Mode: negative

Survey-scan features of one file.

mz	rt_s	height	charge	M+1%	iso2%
728.878	43	7.9e1	-	-	-
500.918	43	4.6e2	-	-	-
516.897	43	4.0e2	-	-	-
402.917	43	3.9e2	1	39	41
502.918	43	3.7e2	1	47	-
501.921	43	3.1e2	-	-	-
174.956	43	3.1e2	-	-	-
273.962	43	2.9e2	-	-	-
630.878	43	2.4e2	1	58	72
532.876	43	2.1e2	1	36	38
616.900	43	1.7e2	1	52	-
387.939	43	1.6e2	-	-	-
388.939	43	1.6e2	-	-	-
746.857	43	1.4e2	-	-	-
304.916	43	1.3e2	-	-	-
615.903	43	1.2e2	-	-	-
730.878	43	1.0e2	-	-	-
860.842	43	9.9e1	1	61	-
648.852	43	9.7e1	-	-	-
876.815	43	8.0e1	1	66	-
520.890	43	8.0e1	-	-	-
729.880	43	7.1e1	-	-	-
732.876	43	6.3e1	-	-	-
776.809	43	6.2e1	-	-	-
662.832	43	5.3e1	-	-	-
778.811	43	4.9e1	-	-	-
975.818	43	4.7e1	-	-	-
114.987	44	3.2e2	-	-	-
517.898	44	2.3e2	-	-	-
518.898	44	2.3e2	-	-	-
418.896	44	1.4e2	-	-	-
760.838	44	1.1e2	1	66	78
858.840	44	6.5e1	-	-	-
146.960	44	6.2e1	-	-	-
548.854	44	5.7e1	-	-	-
290.937	44	1.2e2	-	-	-
115.990	44	7.3e1	-	-	-
649.840	44	4.7e1	-	-	-
116.987	45	7.2e1	-	-	-
274.958	45	3.8e2	-	-	-
158.976	46	8.9e2	-	-	-
159.980	46	1.9e2	-	-	-
160.977	46	1.7e2	-	-	-
242.939	46	8.8e2	-	-	-
410.863	46	5.7e2	-	-	-
830.671	46	1.4e2	-	-	-
145.933	46	8.0e1	-	-	-
190.929	46	6.9e1	-	-	-
296.881	47	1.3e3	-	-	-
380.843	47	1.1e3	-	-	-
548.766	47	9.6e2	-	-	-
464.805	47	9.0e2	-	-	-
632.726	47	7.8e2	-	-	-
716.687	47	7.5e2	-	-	-
800.650	47	6.3e2	-	-	-
884.614	47	5.1e2	-	-	-
802.652	47	4.7e2	-	-	-
550.764	47	4.5e2	-	-	-
634.728	47	4.4e2	-	-	-
968.573	47	4.0e2	-	-	-
382.843	47	3.7e2	-	-	-
298.883	47	3.4e2	-	-	-
1052.536	47	3.4e2	-	-	-
1054.537	47	3.0e2	-	-	-
970.574	47	3.0e2	-	-	-
1390.385	47	2.4e2	-	-	-
1474.347	47	1.7e2	-	-	-
364.872	47	1.2e2	-	-	-
532.790	47	8.0e1	-	-	-
212.921	47	4.4e2	-	-	-
112.986	47	1.7e2	-	-	-
806.607	48	1.0e3	-	-	-
722.645	48	6.4e2	-	-	-
638.685	48	6.3e2	-	-	-
554.724	48	5.2e2	-	-	-
974.534	48	4.3e2	-	-	-
724.642	48	4.1e2	-	-	-
640.683	48	3.8e2	-	-	-
1060.489	48	3.1e2	-	-	-
980.499	48	3.1e2	-	-	-
894.565	48	1.9e2	-	-	-
129.965	48	9.0e1	-	-	-
128.958	48	2.8e3	-	-	-
302.840	48	7.2e2	-	-	-
728.611	48	4.3e2	-	-	-
130.959	48	2.6e2	-	-	-
257.068	49	1.9e2	-	-	-
131.046	50	6.2e2	-	-	-
104.034	50	5.3e2	-	-	-
173.104	50	4.4e2	-	-	-
131.084	50	1.3e2	-	-	-
127.049	50	2.0e2	-	-	-
333.060	50	1.8e2	-	-	-
162.938	51	2.5e3	-	-	-
245.044	51	2.5e2	-	-	-
242.055	51	2.5e2	-	-	-
164.939	51	2.4e2	-	-	-
208.059	51	2.3e2	-	-	-
640.694	51	5.7e1	-	-	-
364.843	51	2.4e2	-	-	-
399.823	51	1.5e2	-	-	-
434.804	51	1.2e2	-	-	-
535.755	51	1.0e2	-	-	-
437.780	51	9.0e1	-	-	-
641.679	51	8.7e1	-	-	-
366.844	51	6.8e1	-	-	-
345.997	51	4.7e1	-	-	-
197.919	52	1.7e2	-	-	-
146.046	52	1.3e2	-	-	-
128.033	52	7.6e1	-	-	-
259.024	52	7.5e1	-	-	-
107.994	52	7.1e1	-	-	-
165.042	53	7.0e1	-	-	-
353.094	53	5.1e1	-	-	-
603.004	54	1.3e2	-	-	-
513.115	54	5.0e1	-	-	-
504.755	54	4.8e1	-	-	-
135.029	54	1.3e2	-	-	-
368.828	54	6.1e1	-	-	-
316.742	55	2.2e2	-	-	-
318.744	55	8.9e1	-	-	-
700.981	55	5.6e1	-	-	-
126.905	55	5.5e1	-	-	-
565.048	55	4.6e2	-	-	-
232.892	56	1.9e2	-	-	-
606.075	56	1.6e2	-	-	-
363.009	56	1.4e2	-	-	-
710.941	56	1.1e2	-	-	-
404.103	56	1.3e3	-	-	-
262.059	56	3.7e2	-	-	-
441.086	56	2.1e2	-	-	-
605.180	56	1.3e2	-	-	-
882.164	56	1.2e2	-	-	-
261.078	56	8.6e1	-	-	-
1298.203	56	8.1e1	-	-	-
945.128	56	7.9e1	-	-	-
740.099	56	7.6e1	-	-	-
135.922	56	7.1e1	-	-	-
535.036	56	6.1e1	-	-	-
341.105	57	1.3e3	-	-	-
781.203	57	1.1e3	-	-	-
601.131	57	8.6e2	-	-	-
377.085	57	8.4e2	-	-	-
175.023	57	8.0e2	-	-	-
566.157	57	6.4e2	1	24	-
1161.276	57	6.4e2	-	-	-
424.026	57	5.2e2	-	-	-
423.031	57	5.1e2	-	-	-
440.088	57	4.7e2	-	-	-
819.150	57	4.5e2	-	-	-
683.224	57	3.7e2	-	-	-
209.066	57	3.3e2	-	-	-
379.085	57	3.2e2	1	13	-
540.053	57	2.7e2	-	-	-
917.130	57	2.7e2	-	-	-
337.079	57	2.6e2	-	-	-
1503.384	57	2.4e2	1	67	-
189.005	57	2.2e2	-	-	-
342.113	57	2.1e2	-	-	-
1004.224	57	2.1e2	-	-	-
517.146	57	1.9e2	-	-	-
179.056	57	1.9e2	-	-	-
1163.273	57	1.8e2	-	-	-
323.029	57	1.2e2	-	-	-
1124.322	57	1.1e2	-	-	-
913.266	57	9.9e1	-	-	-
346.056	57	8.6e1	-	-	-
537.060	57	7.2e1	-	-	-
176.030	57	6.1e1	-	-	-
622.148	57	5.9e1	-	-	-
194.938	57	5.4e1	-	-	-
834.113	57	5.2e1	-	-	-
115.003	57	2.8e2	-	-	-
503.162	57	2.1e2	-	-	-
557.954	57	1.9e2	-	-	-
643.173	57	1.5e2	-	-	-
323.032	57	1.2e2	-	-	-
477.037	57	6.6e1	-	-	-
638.029	57	5.1e1	-	-	-
310.953	57	4.8e1	-	-	-
316.746	58	7.3e1	-	-	-
133.014	59	2.0e2	1	7	-
577.988	59	8.8e1	-	-	-
602.998	61	8.3e1	-	-	-
612.961	61	6.6e1	-	-	-
566.055	62	9.5e1	-	-	-
142.998	67	6.8e1	-	-	-
503.165	70	9.2e1	1	22	-
306.079	73	2.1e2	-	-	-
344.035	73	7.5e1	-	-	-
643.177	74	4.6e1	-	-	-
565.054	75	9.2e1	-	-	-
493.957	78	6.1e1	-	-	-
424.025	78	3.4e2	1	16	12
423.033	78	3.3e2	-	-	-
821.020	78	7.5e1	-	-	-
781.055	78	4.6e1	-	-	-
819.012	79	1.8e2	-	-	-
820.032	79	5.3e1	-	-	-
493.949	79	6.6e1	-	-	-
565.045	80	6.4e1	-	-	-
337.080	81	7.3e1	-	-	-
703.069	81	6.9e1	-	-	-
362.028	81	7.6e1	-	-	-
690.025	82	7.5e1	1	39	-
361.039	82	1.7e2	-	-	-
771.965	82	8.7e1	-	-	-
1152.014	82	8.4e1	-	-	-
755.015	83	1.6e3	1	26	34
358.479	83	1.1e2	-	-	-
770.979	83	9.8e1	-	-	-
1129.010	83	4.6e1	-	-	-
1130.018	83	1.3e2	1	54	-
248.851	83	6.0e1	-	-	-
690.021	84	8.4e1	-	-	-
739.043	84	1.2e2	1	40	-
362.034	84	8.3e1	-	-	-
719.046	84	8.1e1	1	54	-
358.596	84	7.2e1	-	-	-
357.995	85	3.3e3	-	-	-
717.060	85	1.7e2	-	-	-
1027.144	85	1.0e2	-	-	-
1421.156	85	7.3e1	1	49	-
718.038	86	1.7e2	-	-	-
1077.062	86	5.4e1	-	-	-
1024.149	86	7.4e2	1	43	36
637.113	87	7.1e1	-	-	-
344.032	87	6.8e1	-	-	-
493.951	87	5.1e1	-	-	-
703.070	88	1.9e2	-	-	-
665.113	88	1.3e2	-	-	-
666.091	88	1.1e2	1	62	-
815.998	88	6.6e1	-	-	-
306.077	88	4.0e2	1	16	9
272.091	88	1.2e2	-	-	-
128.036	88	5.2e1	-	-	-
718.029	89	1.4e2	-	-	-
457.966	89	8.8e1	-	-	-
254.080	89	7.9e1	-	-	-
667.081	89	7.2e1	-	-	-
704.058	89	5.4e1	-	-	-
210.090	89	4.7e1	-	-	-
456.949	91	1.1e2	-	-	-
540.055	92	2.5e2	1	21	-
1022.141	92	5.6e1	1	72	-
345.915	94	6.9e1	-	-	-
456.946	96	1.3e2	-	-	-
692.014	96	4.7e1	-	-	-
868.956	97	6.5e1	-	-	-
428.957	97	5.2e1	-	-	-
767.981	98	6.8e1	-	-	-
690.017	99	2.0e2	-	-	-
1133.016	99	1.3e2	-	-	-
290.990	99	6.3e1	-	-	-
1152.007	99	5.5e1	-	-	-
241.004	99	5.4e1	-	-	-
274.992	99	1.6e2	-	-	-
637.102	99	8.7e1	-	-	-
868.946	99	6.5e1	-	-	-
360.018	100	1.7e3	-	-	-
1130.021	100	5.0e2	1	53	56
437.987	100	3.9e2	1	15	20
717.064	100	3.5e2	1	29	28
1129.012	100	2.4e2	-	-	-
259.014	100	2.4e2	-	-	-
770.979	100	2.1e2	-	-	-
362.034	100	9.2e1	-	-	-
740.045	100	5.8e1	-	-	-
607.912	100	5.3e1	-	-	-
797.014	100	5.0e1	-	-	-
359.023	100	1.9e3	-	-	-
358.474	100	6.4e2	-	-	-
741.028	100	2.5e2	1	30	24
771.978	100	1.8e2	1	55	-
116.018	100	1.1e2	-	-	-
195.034	100	6.2e1	-	-	-
358.598	101	7.4e2	-	-	-
771.971	101	2.1e2	1	48	-
691.026	101	6.2e1	1	67	-
227.023	101	5.5e1	-	-	-
769.974	101	7.5e2	-	-	-
161.987	101	1.7e2	-	-	-
758.026	101	1.2e2	-	-	-
248.847	101	9.8e1	-	-	-
1114.058	101	7.1e1	1	44	-
1100.062	101	5.8e1	1	50	-
739.045	102	2.2e2	-	-	-
361.044	102	2.0e2	-	-	-
526.953	103	1.6e2	-	-	-
330.121	110	1.1e2	-	-	-
763.213	112	2.4e2	1	36	-
611.142	113	1.6e3	1	30	15
665.065	113	1.8e2	1	38	24
664.057	114	1.5e2	-	-	-
631.173	114	6.9e1	-	-	-
649.102	114	6.5e1	-	-	-
306.078	114	5.4e1	-	-	-
709.107	114	4.8e1	-	-	-
513.147	115	1.8e2	1	24	-
359.032	115	5.8e1	-	-	-
645.188	118	1.4e2	-	-	-
515.161	118	1.1e2	1	26	-
137.009	118	5.0e1	-	-	-
763.213	119	2.1e2	1	35	11
647.204	121	1.5e2	1	21	-
685.180	123	9.4e1	1	35	-
645.189	126	1.2e2	1	22	-
358.026	128	1.0e2	-	-	-
303.076	132	4.7e1	-	-	-
372.033	138	1.9e3	-	-	-
373.047	138	4.0e2	-	-	-
374.042	138	3.3e2	-	-	-
643.114	138	7.1e1	1	29	-
470.961	138	6.9e1	-	-	-
325.109	138	4.9e1	-	-	-
536.112	139	4.9e2	1	23	12
537.114	139	9.6e1	-	-	-
590.036	139	4.7e1	-	-	-
481.059	144	1.8e2	-	-	-
163.040	145	1.3e2	-	-	-
119.050	145	6.1e1	-	-	-
341.091	147	3.9e2	-	-	-
303.071	148	2.0e2	-	-	-
401.991	148	5.0e1	-	-	-
137.010	150	5.5e1	-	-	-
164.071	153	9.3e1	-	-	-
338.090	154	5.6e1	-	-	-
147.046	154	4.6e1	-	-	-
408.023	155	2.3e3	-	-	-
407.032	155	2.1e3	-	-	-
813.065	155	4.3e2	1	32	-
865.979	155	4.3e2	1	32	-
485.990	155	3.7e2	-	-	-
406.635	155	3.5e2	-	-	-
406.508	155	2.8e2	-	-	-
409.041	155	2.7e2	-	-	-
1274.028	155	2.1e2	1	64	-
867.992	155	1.7e2	-	-	-
463.052	155	1.7e2	-	-	-
487.985	155	7.9e1	-	-	-
259.016	155	7.6e1	-	-	-
786.027	155	7.1e1	1	44	-
358.025	155	5.9e1	-	-	-
504.951	155	2.0e2	-	-	-
835.056	155	1.6e2	-	-	-
479.044	155	9.4e1	-	-	-
853.033	155	7.4e1	-	-	-
248.850	155	6.0e1	-	-	-
505.947	155	4.7e1	-	-	-
422.027	156	4.7e2	1	17	19
382.102	159	8.0e1	-	-	-
316.077	160	3.7e2	1	21	-
684.063	160	1.5e2	1	38	-
413.991	160	1.3e2	-	-	-
415.000	160	1.0e2	-	-	-
153.019	160	6.0e1	-	-	-
152.012	160	4.8e1	-	-	-
374.059	160	3.5e2	1	17	-
218.104	163	6.6e1	-	-	-
138.056	166	6.3e1	-	-	-
404.005	170	1.3e2	-	-	-
478.083	172	1.5e3	1	21	19
359.099	172	4.7e1	-	-	-
353.102	173	8.2e1	-	-	-
727.192	178	2.4e2	-	-	-
137.008	187	5.1e1	-	-	-
306.076	188	5.0e1	-	-	-
508.100	189	1.5e2	-	-	-
324.140	190	2.0e2	-	-	-
700.184	190	1.0e2	-	-	-
422.051	190	1.0e2	1	26	-
285.062	193	1.4e2	-	-	-
203.082	193	8.5e1	-	-	-
486.050	197	5.2e1	-	-	-
551.176	198	2.5e2	1	22	-
343.067	198	9.4e1	-	-	-
1038.131	203	1.4e2	-	-	-
493.095	203	2.7e3	-	-	-
494.100	203	2.5e3	-	-	-
428.106	203	2.9e2	-	-	-
591.024	203	2.2e2	1	37	-
985.218	203	1.9e2	1	30	-
496.108	203	1.8e2	-	-	-
941.164	204	1.5e2	1	92	-
572.065	204	1.3e2	-	-	-
962.146	204	6.8e1	-	-	-
448.050	204	2.4e3	-	-	-
449.040	204	1.6e3	-	-	-
450.054	204	3.0e2	-	-	-
388.074	204	2.9e2	-	-	-
815.159	204	2.8e2	-	-	-
479.045	204	2.4e2	-	-	-
948.026	204	2.3e2	1	48	36
895.115	204	2.2e2	1	38	-
447.686	204	1.5e2	-	-	-
527.011	204	1.2e2	-	-	-
1443.157	204	6.4e1	-	-	-
445.042	204	4.8e1	-	-	-
290.983	204	4.8e1	-	-	-
463.051	205	9.0e1	-	-	-
